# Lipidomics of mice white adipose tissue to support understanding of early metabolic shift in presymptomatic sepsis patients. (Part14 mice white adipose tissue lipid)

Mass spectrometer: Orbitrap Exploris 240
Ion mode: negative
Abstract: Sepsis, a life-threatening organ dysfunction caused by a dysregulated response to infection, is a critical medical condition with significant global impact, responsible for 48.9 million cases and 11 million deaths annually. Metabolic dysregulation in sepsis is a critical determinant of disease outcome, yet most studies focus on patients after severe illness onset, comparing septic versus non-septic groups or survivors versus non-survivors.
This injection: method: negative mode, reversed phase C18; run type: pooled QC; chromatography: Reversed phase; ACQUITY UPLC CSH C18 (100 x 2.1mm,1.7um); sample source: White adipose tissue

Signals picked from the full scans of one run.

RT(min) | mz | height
13.30 | 1250.193 | 4.0e5
13.30 | 1303.204 | 3.3e5
13.30 | 1369.180 | 3.3e5
13.31 | 817.645 | 7.6e5
13.31 | 1009.130 | 4.4e5
13.31 | 1055.228 | 3.9e5
13.31 | 1203.280 | 3.4e5
13.32 | 951.159 | 1.5e6
13.32 | 1041.198 | 1.2e6
13.32 | 1044.186 | 6.5e5
13.32 | 1132.246 | 4.5e5
13.32 | 1305.202 | 3.3e5
13.33 | 1214.155 | 1.1e6
13.33 | 1212.156 | 9.7e5
13.33 | 1134.233 | 5.6e5
13.33 | 1241.164 | 5.0e5
13.33 | 1069.096 | 4.5e5
13.33 | 1136.224 | 4.0e5
13.33 | 1193.094 | 3.8e5
13.36 | 206.973 | 7.2e5
13.37 | 1156.185 | 1.1e6
13.37 | 1234.193 | 7.9e5
13.37 | 1252.103 | 7.8e5
13.37 | 1250.105 | 5.6e5
13.37 | 727.107 | 4.5e5
13.37 | 1262.134 | 3.4e5
13.38 | 817.158 | 1.0e6
13.38 | 1092.154 | 7.5e5
13.38 | 1312.071 | 5.4e5
13.38 | 1311.167 | 3.4e5
13.39 | 1019.200 | 4.0e5
13.40 | 1098.207 | 1.2e6
13.40 | 1253.102 | 6.4e5
13.40 | 235.926 | 6.0e5
13.40 | 609.558 | 4.0e5
13.40 | 995.170 | 3.5e5
13.41 | 873.670 | 2.6e6
13.41 | 1090.151 | 1.9e6
13.41 | 1026.052 | 1.2e6
13.41 | 1093.149 | 9.9e5
13.41 | 1117.056 | 6.8e5
13.41 | 981.117 | 6.3e5
13.41 | 1242.075 | 5.8e5
13.41 | 846.623 | 5.4e5
13.41 | 1150.026 | 5.2e5
13.41 | 941.657 | 4.4e5
13.41 | 1162.141 | 3.4e5
13.42 | 1061.139 | 3.2e6
13.42 | 953.126 | 2.1e6
13.42 | 1160.056 | 1.4e6
13.42 | 1170.084 | 1.2e6
13.42 | 1094.149 | 1.1e6
13.42 | 1207.099 | 4.4e5
13.42 | 1260.137 | 3.6e5
13.42 | 792.612 | 3.6e5
13.43 | 778.575 | 2.0e6
13.43 | 843.659 | 1.0e6
13.43 | 1152.023 | 9.8e5
13.43 | 802.575 | 6.5e5
13.43 | 1115.056 | 3.4e5
13.44 | 743.139 | 2.2e6
13.44 | 1181.194 | 1.5e6
13.44 | 1020.221 | 7.2e5
13.44 | 1250.290 | 6.8e5
13.44 | 833.189 | 5.6e5
13.44 | 835.187 | 5.0e5
13.44 | 847.654 | 4.2e5
13.44 | 1034.167 | 3.7e5
13.45 | 985.230 | 3.3e5
13.47 | 1095.056 | 1.2e6
13.47 | 1024.178 | 6.9e5
13.50 | 1092.058 | 3.3e6
13.50 | 1151.188 | 2.4e6
13.50 | 1090.059 | 1.8e6
13.50 | 1183.198 | 6.0e5
13.50 | 1243.076 | 5.2e5
13.50 | 1126.175 | 4.5e5
13.50 | 1240.074 | 4.2e5
13.50 | 682.598 | 3.5e5
13.51 | 1153.187 | 3.5e6
13.51 | 1033.183 | 2.5e6
13.51 | 1098.203 | 2.2e6
13.51 | 1206.099 | 2.2e6
13.51 | 1031.186 | 2.1e6
13.51 | 897.153 | 1.9e6
13.51 | 1110.118 | 1.8e6
13.51 | 1204.097 | 1.5e6
13.51 | 967.064 | 1.2e6
13.51 | 1216.133 | 1.1e6
13.51 | 1185.189 | 1.0e6
13.51 | 966.326 | 9.4e5
13.51 | 1040.195 | 7.8e5
13.51 | 713.056 | 7.6e5
13.51 | 1096.054 | 6.7e5
13.51 | 1115.146 | 6.6e5
13.51 | 1104.165 | 6.5e5
13.51 | 1112.307 | 4.8e5
13.51 | 241.303 | 4.3e5
13.51 | 241.802 | 3.4e5
13.51 | 1302.043 | 3.4e5
13.51 | 1311.072 | 3.3e5
13.54 | 1042.122 | 1.5e6
13.54 | 639.128 | 9.8e5
13.54 | 849.111 | 7.8e5
13.54 | 1270.223 | 6.4e5
13.54 | 1379.220 | 4.4e5
13.54 | 1053.155 | 3.8e5
13.54 | 507.122 | 3.3e5
13.55 | 833.188 | 3.3e6
13.55 | 1279.100 | 1.7e6
13.55 | 1277.101 | 1.2e6
13.55 | 747.136 | 9.9e5
13.55 | 680.584 | 9.0e5
13.55 | 461.116 | 8.7e5
13.55 | 850.111 | 7.5e5
13.55 | 640.128 | 6.7e5
13.55 | 1214.153 | 6.3e5
13.55 | 1050.151 | 5.9e5
13.55 | 654.567 | 5.5e5
13.55 | 1427.116 | 4.9e5
13.55 | 1252.194 | 4.4e5
13.55 | 1367.160 | 4.3e5
13.55 | 1027.245 | 3.5e5
13.56 | 1304.204 | 5.7e5
13.57 | 950.165 | 2.1e6
13.57 | 949.163 | 2.0e6
13.57 | 1120.141 | 1.5e6
13.57 | 1040.213 | 1.4e6
13.57 | 1128.174 | 1.0e6
13.57 | 1108.116 | 1.0e6
13.57 | 1039.211 | 9.6e5
13.58 | 921.151 | 2.4e6
13.58 | 922.151 | 2.4e6
13.58 | 937.202 | 7.3e5
13.58 | 715.054 | 4.9e5
13.59 | 1071.166 | 3.6e6
13.59 | 1253.152 | 1.1e6
13.60 | 1254.148 | 2.0e6
13.60 | 567.088 | 1.7e6
13.60 | 203.074 | 1.5e6
13.60 | 1148.096 | 1.2e6
13.60 | 1012.144 | 9.6e5
13.60 | 1025.258 | 7.6e5
13.60 | 1015.093 | 5.9e5
13.62 | 1199.286 | 3.3e6
13.62 | 1221.184 | 2.6e6
13.62 | 1228.210 | 1.7e6
13.62 | 1398.326 | 1.5e6
13.62 | 1227.208 | 1.3e6
13.62 | 315.058 | 1.0e6
13.62 | 1283.151 | 9.9e5
13.62 | 293.827 | 9.4e5
13.62 | 201.071 | 9.4e5
13.62 | 227.495 | 8.3e5
13.62 | 953.129 | 7.1e5
13.63 | 299.043 | 2.9e6
13.63 | 925.662 | 1.7e6
13.63 | 778.575 | 1.1e6
13.63 | 206.997 | 1.0e6
13.63 | 803.195 | 9.3e5
13.63 | 1387.162 | 8.3e5
13.63 | 1025.240 | 8.2e5
13.64 | 935.112 | 2.0e6
13.64 | 1132.134 | 2.0e6
13.64 | 1131.133 | 1.7e6
13.64 | 521.083 | 1.1e6
13.64 | 995.076 | 1.0e6
13.64 | 1207.272 | 6.6e5
13.65 | 862.184 | 2.3e6
13.65 | 706.599 | 2.1e6
13.65 | 371.066 | 7.9e5
13.65 | 833.188 | 7.1e5
13.65 | 954.126 | 5.5e5
13.65 | 641.127 | 5.1e5
13.66 | 594.123 | 2.5e6
13.66 | 861.183 | 2.4e6
13.66 | 889.196 | 1.8e6
13.66 | 1010.130 | 1.4e6
13.66 | 639.126 | 1.2e6
13.66 | 899.646 | 1.2e6
13.66 | 859.204 | 1.1e6
13.66 | 834.623 | 1.0e6
13.66 | 728.108 | 3.8e5
13.67 | 1273.208 | 1.2e6
13.67 | 311.169 | 4.6e5
13.67 | 851.110 | 4.1e5
13.67 | 1280.293 | 4.0e5
13.67 | 939.105 | 3.7e5
13.69 | 1153.188 | 2.7e6
13.69 | 1151.188 | 2.4e6
13.69 | 1129.263 | 6.6e5
13.69 | 1386.163 | 6.0e5
13.69 | 1252.148 | 5.8e5
13.69 | 1211.155 | 4.8e5
13.69 | 1294.161 | 3.8e5
13.70 | 1213.157 | 5.9e5
13.70 | 1227.226 | 5.1e5
13.70 | 870.667 | 4.0e5
13.71 | 1264.177 | 1.9e6
13.71 | 1262.180 | 1.5e6
